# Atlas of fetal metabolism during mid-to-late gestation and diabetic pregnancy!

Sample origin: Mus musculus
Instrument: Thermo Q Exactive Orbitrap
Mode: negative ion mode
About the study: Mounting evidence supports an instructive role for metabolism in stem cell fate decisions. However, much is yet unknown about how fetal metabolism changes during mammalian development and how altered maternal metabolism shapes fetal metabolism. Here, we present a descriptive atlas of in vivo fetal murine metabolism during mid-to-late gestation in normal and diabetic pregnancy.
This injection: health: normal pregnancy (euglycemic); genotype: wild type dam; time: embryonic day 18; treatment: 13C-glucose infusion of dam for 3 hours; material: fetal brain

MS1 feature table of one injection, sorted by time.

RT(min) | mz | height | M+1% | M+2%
16.27 | 315.884 | 1.1e4 | - | -
16.27 | 190.917 | 9.9e3 | - | -
16.27 | 196.940 | 8.3e3 | - | -
16.39 | 288.894 | 1.6e4 | - | -
16.39 | 118.007 | 1.5e4 | - | -
16.39 | 330.920 | 1.2e4 | - | -
16.39 | 312.909 | 1.0e4 | - | -
16.39 | 184.930 | 9.8e3 | - | -
16.44 | 328.923 | 1.2e5 | - | -
16.44 | 184.951 | 1.8e4 | - | -
16.44 | 255.917 | 1.2e4 | - | -
16.44 | 394.857 | 1.0e4 | - | -
16.44 | 344.851 | 8.3e3 | - | -
16.50 | 250.946 | 1.9e5 | - | -
16.50 | 254.918 | 1.2e5 | - | -
16.50 | 215.046 | 1.7e4 | - | -
16.50 | 212.949 | 1.7e4 | - | -
16.50 | 276.925 | 1.3e4 | - | -
16.55 | 288.069 | 1.5e4 | - | -
16.55 | 209.089 | 1.1e4 | - | -
16.55 | 272.915 | 1.1e4 | - | -
16.55 | 284.047 | 1.0e4 | - | -
16.61 | 314.884 | 5.6e4 | - | -
16.61 | 248.079 | 9.2e3 | - | -
16.61 | 210.925 | 8.7e3 | - | -
16.67 | 172.969 | 1.8e5 | - | -
16.67 | 154.958 | 4.4e4 | - | -
16.67 | 152.982 | 2.2e4 | - | -
16.67 | 141.965 | 1.6e4 | - | -
16.67 | 254.930 | 1.5e4 | - | -
16.72 | 252.942 | 2.0e4 | - | -
16.72 | 173.968 | 9.8e3 | - | -
16.78 | 183.028 | 3.8e4 | - | -
16.78 | 232.948 | 1.5e4 | - | -
16.78 | 198.948 | 1.2e4 | - | -
16.78 | 232.936 | 9.8e3 | - | -
16.84 | 392.861 | 1.5e4 | - | -
16.89 | 168.959 | 2.8e4 | - | -
16.89 | 270.892 | 1.1e4 | - | -
16.95 | 154.970 | 2.5e4 | - | -
16.95 | 251.946 | 2.0e4 | - | -
16.95 | 99.007 | 9.5e3 | - | -
17.01 | 182.996 | 1.8e4 | - | -
17.01 | 256.915 | 1.0e4 | - | -
17.01 | 216.914 | 9.3e3 | - | -
17.01 | 370.891 | 9.0e3 | - | -
17.01 | 99.018 | 8.8e3 | - | -
17.07 | 182.946 | 2.1e4 | - | -
17.07 | 192.974 | 1.8e4 | - | -
17.07 | 182.981 | 1.7e4 | - | -
17.07 | 238.947 | 1.4e4 | - | -
17.07 | 138.981 | 1.2e4 | - | -
17.12 | 182.956 | 5.2e4 | - | -
17.12 | 182.979 | 2.7e4 | - | -
17.12 | 299.862 | 1.1e4 | - | -
17.12 | 166.060 | 9.2e3 | - | -
17.18 | 354.877 | 4.0e4 | - | -
17.18 | 156.907 | 2.2e4 | - | -
17.18 | 208.952 | 8.4e3 | - | -
17.30 | 182.938 | 1.7e4 | - | -
17.30 | 166.060 | 9.4e3 | - | -
17.30 | 274.917 | 7.8e3 | - | -
17.35 | 194.951 | 1.2e5 | - | -
17.35 | 189.957 | 1.6e4 | - | -
17.35 | 316.043 | 1.3e4 | - | -
17.35 | 320.889 | 1.2e4 | - | -
17.35 | 346.875 | 1.2e4 | - | -
17.35 | 240.888 | 7.9e3 | - | -
17.41 | 294.910 | 3.8e4 | - | -
17.41 | 336.866 | 2.0e4 | - | -
17.41 | 194.963 | 1.5e4 | - | -
17.41 | 354.040 | 8.4e3 | - | -
17.47 | 180.956 | 1.1e5 | 13 | -
17.47 | 184.952 | 1.7e4 | - | -
17.47 | 176.934 | 1.6e4 | - | -
17.47 | 234.931 | 1.5e4 | - | -
17.47 | 299.886 | 9.2e3 | - | -
17.47 | 440.005 | 8.5e3 | - | -
17.47 | 294.922 | 8.3e3 | - | -
17.53 | 260.922 | 1.7e4 | - | -
17.53 | 300.903 | 1.6e4 | - | -
17.53 | 296.881 | 1.2e4 | - | -
17.53 | 296.899 | 7.8e3 | - | -
17.58 | 376.858 | 2.9e4 | - | -
17.58 | 272.017 | 2.7e4 | - | -
17.58 | 248.926 | 1.7e4 | - | -
17.58 | 258.947 | 1.6e4 | - | -
17.58 | 120.995 | 9.9e3 | - | -
17.58 | 278.933 | 7.8e3 | - | -
17.64 | 234.943 | 5.2e4 | - | -
17.64 | 276.900 | 1.8e4 | - | -
17.64 | 234.956 | 1.3e4 | - | -
17.64 | 224.946 | 1.2e4 | - | -
17.64 | 227.914 | 9.6e3 | - | -
17.64 | 95.023 | 8.8e3 | - | -
17.64 | 136.039 | 8.7e3 | - | -
17.64 | 264.159 | 8.1e3 | - | -
17.70 | 290.028 | 4.9e4 | - | -
17.70 | 247.911 | 1.4e4 | - | -
17.70 | 247.929 | 1.4e4 | - | -
17.70 | 109.039 | 1.1e4 | - | -
17.70 | 323.872 | 9.2e3 | - | -
17.76 | 316.892 | 2.0e4 | - | -
17.76 | 342.871 | 1.8e4 | - | -
17.76 | 344.851 | 1.2e4 | - | -
17.76 | 228.203 | 8.7e3 | - | -
17.81 | 222.913 | 9.9e4 | - | -
17.81 | 312.010 | 7.2e4 | - | -
17.81 | 288.885 | 2.7e4 | - | -
17.81 | 306.896 | 2.5e4 | - | -
17.81 | 206.936 | 1.7e4 | - | -
17.81 | 298.939 | 1.3e4 | - | -
17.81 | 72.968 | 1.2e4 | - | -
17.81 | 156.950 | 8.6e3 | - | -
17.81 | 245.976 | 8.0e3 | - | -
17.81 | 231.914 | 8.0e3 | - | -
17.87 | 246.928 | 1.1e5 | - | -
17.87 | 224.914 | 4.7e4 | - | -
17.87 | 426.852 | 2.0e4 | - | -
17.87 | 460.840 | 1.3e4 | - | -
17.87 | 355.999 | 1.3e4 | - | -
17.87 | 229.949 | 1.1e4 | - | -
17.87 | 271.907 | 9.8e3 | - | -
17.93 | 244.904 | 8.0e4 | - | -
17.93 | 310.876 | 6.7e4 | - | -
17.93 | 328.877 | 6.6e4 | - | -
17.93 | 312.900 | 6.2e4 | - | -
17.93 | 377.981 | 5.0e4 | - | -
17.93 | 262.907 | 3.9e4 | - | -
17.93 | 264.907 | 3.9e4 | - | -
17.93 | 300.915 | 3.8e4 | - | -
17.93 | 448.834 | 2.3e4 | - | -
17.93 | 417.973 | 2.3e4 | - | -
17.93 | 454.837 | 1.8e4 | - | -
17.93 | 286.921 | 1.6e4 | - | -
17.93 | 335.881 | 1.4e4 | - | -
17.93 | 106.039 | 1.4e4 | - | -
17.93 | 300.892 | 1.2e4 | - | -
17.93 | 333.878 | 1.0e4 | - | -
17.99 | 266.928 | 1.1e5 | - | -
17.99 | 394.848 | 5.9e4 | - | -
17.99 | 332.899 | 5.8e4 | - | -
17.99 | 306.920 | 4.6e4 | - | -
17.99 | 418.864 | 4.4e4 | - | -
17.99 | 352.892 | 4.1e4 | - | -
17.99 | 370.871 | 3.8e4 | - | -
17.99 | 434.840 | 3.5e4 | - | -
17.99 | 258.908 | 2.6e4 | - | -
17.99 | 239.928 | 2.5e4 | - | -
17.99 | 283.905 | 2.5e4 | - | -
17.99 | 378.871 | 2.5e4 | - | -
17.99 | 318.886 | 2.4e4 | - | -
17.99 | 146.964 | 2.3e4 | - | -
17.99 | 330.879 | 2.3e4 | - | -
17.99 | 500.811 | 2.1e4 | - | -
17.99 | 424.850 | 2.1e4 | - | -
17.99 | 292.909 | 1.9e4 | - | -
17.99 | 182.997 | 1.8e4 | - | -
17.99 | 483.945 | 1.7e4 | - | -
17.99 | 388.864 | 1.7e4 | - | -
17.99 | 185.027 | 1.7e4 | - | -
17.99 | 122.023 | 1.4e4 | - | -
17.99 | 406.879 | 1.3e4 | - | -
17.99 | 240.948 | 1.3e4 | - | -
17.99 | 532.817 | 1.2e4 | - | -
18.05 | 372.891 | 9.1e4 | - | -
18.05 | 356.883 | 7.7e4 | - | -
18.05 | 303.901 | 6.8e4 | - | -
18.05 | 291.894 | 6.7e4 | - | -
18.05 | 336.887 | 6.5e4 | 25 | -
18.05 | 438.863 | 6.1e4 | - | -
18.05 | 364.871 | 5.9e4 | - | -
18.05 | 344.875 | 5.8e4 | - | -
18.05 | 397.857 | 5.5e4 | - | -
18.05 | 311.889 | 5.3e4 | - | -
18.05 | 250.919 | 4.4e4 | - | -
18.05 | 478.855 | 4.2e4 | - | -
18.05 | 436.842 | 2.6e4 | - | -
18.05 | 313.901 | 2.3e4 | - | -
18.05 | 432.856 | 2.2e4 | - | -
18.05 | 210.079 | 2.1e4 | - | -
18.05 | 524.828 | 1.8e4 | - | -
18.10 | 495.832 | 7.1e4 | - | -
18.10 | 409.865 | 6.7e4 | - | -
18.10 | 366.883 | 5.8e4 | - | -
18.10 | 389.868 | 5.4e4 | - | -
18.10 | 462.847 | 5.4e4 | - | -
18.10 | 417.853 | 4.6e4 | - | -
18.10 | 442.850 | 4.3e4 | - | -
18.10 | 333.897 | 4.1e4 | - | -
18.10 | 419.864 | 4.1e4 | - | -
18.10 | 373.883 | 3.7e4 | - | -
18.10 | 556.802 | 3.7e4 | - | -
18.10 | 399.868 | 3.6e4 | - | -
18.10 | 503.821 | 3.4e4 | - | -
18.10 | 470.834 | 3.0e4 | - | -
18.10 | 346.886 | 2.7e4 | - | -
18.10 | 523.816 | 2.6e4 | - | -
18.10 | 621.790 | 2.3e4 | - | -
18.10 | 670.751 | 2.0e4 | - | -
